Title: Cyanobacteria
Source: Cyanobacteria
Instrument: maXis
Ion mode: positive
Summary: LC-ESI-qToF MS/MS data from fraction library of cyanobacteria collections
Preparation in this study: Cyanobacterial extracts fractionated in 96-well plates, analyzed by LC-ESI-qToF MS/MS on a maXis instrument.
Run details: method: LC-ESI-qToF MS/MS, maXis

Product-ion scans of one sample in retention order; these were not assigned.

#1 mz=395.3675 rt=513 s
133.099 ... 9 | 145.100 ... 9 | 159.116 ... 23 | 161.133 ... 15 | 201.161 ... 13 | 261.265 ... 10 | 285.256 ... 10 | 297.270 ... 11 | 325.274 ... 15 | 395.364 ... 100

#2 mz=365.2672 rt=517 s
149.093 ... 14 | 193.119 ... 9 | 226.949 ... 9 | 235.129 ... 11 | 239.162 ... 10 | 263.162 ... 76 | 264.167 ... 11 | 347.259 ... 12 | 363.247 ... 11 | 365.267 ... 100

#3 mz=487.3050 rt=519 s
135.059 ... 2 | 197.089 ... 2 | 335.218 ... 4 | 389.892 ... 2 | 427.280 ... 6 | 428.283 ... 2 | 485.286 ... 5 | 485.341 ... 8 | 485.382 ... 9 | 487.302 ... 100

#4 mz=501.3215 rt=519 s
111.116 ... 6 | 304.185 ... 6 | 359.890 ... 5 | 403.697 ... 5 | 427.283 ... 9 | 441.300 ... 7 | 442.299 ... 5 | 498.425 ... 6 | 499.361 ... 9 | 501.319 ... 100

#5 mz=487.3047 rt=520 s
109.061 ... 2 | 175.073 ... 3 | 305.154 ... 4 | 335.216 ... 9 | 427.291 ... 6 | 428.288 ... 6 | 485.293 ... 6 | 485.346 ... 4 | 485.374 ... 3 | 487.302 ... 100

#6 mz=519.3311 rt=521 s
195.024 ... 67 | 266.796 ... 52 | 319.675 ... 59 | 353.148 ... 55 | 397.221 ... 65 | 451.189 ... 58 | 481.358 ... 67 | 483.266 ... 51 | 517.276 ... 62 | 517.371 ... 100

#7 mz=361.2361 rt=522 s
158.960 ... 3 | 177.124 ... 3 | 198.781 ... 3 | 203.140 ... 3 | 226.952 ... 8 | 235.130 ... 9 | 301.215 ... 10 | 322.232 ... 4 | 347.245 ... 4 | 361.235 ... 100

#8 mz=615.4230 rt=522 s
105.072 ... 5 | 253.102 ... 5 | 277.178 ... 5 | 301.076 ... 5 | 395.272 ... 5 | 595.441 ... 5 | 597.385 ... 5 | 613.344 ... 5 | 613.417 ... 7 | 615.423 ... 100

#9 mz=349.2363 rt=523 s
150.809 ... 1 | 161.097 ... 2 | 182.123 ... 1 | 284.291 ... 1 | 289.214 ... 4 | 290.219 ... 2 | 303.228 ... 2 | 306.206 ... 1 | 347.254 ... 12 | 349.235 ... 100

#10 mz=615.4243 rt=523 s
203.052 ... 8 | 206.164 ... 4 | 210.118 ... 5 | 273.147 ... 4 | 313.285 ... 4 | 317.154 ... 5 | 469.250 ... 4 | 558.857 ... 4 | 613.408 ... 4 | 615.421 ... 100

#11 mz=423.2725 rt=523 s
107.087 ... 13 | 109.082 ... 9 | 153.093 ... 9 | 195.119 ... 10 | 217.202 ... 10 | 288.923 ... 14 | 310.063 ... 9 | 355.227 ... 10 | 359.320 ... 11 | 423.272 ... 100

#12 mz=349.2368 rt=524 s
183.070 ... 2 | 185.887 ... 2 | 261.198 ... 3 | 289.208 ... 5 | 290.210 ... 2 | 323.158 ... 2 | 339.709 ... 2 | 347.198 ... 3 | 347.254 ... 72 | 349.235 ... 100
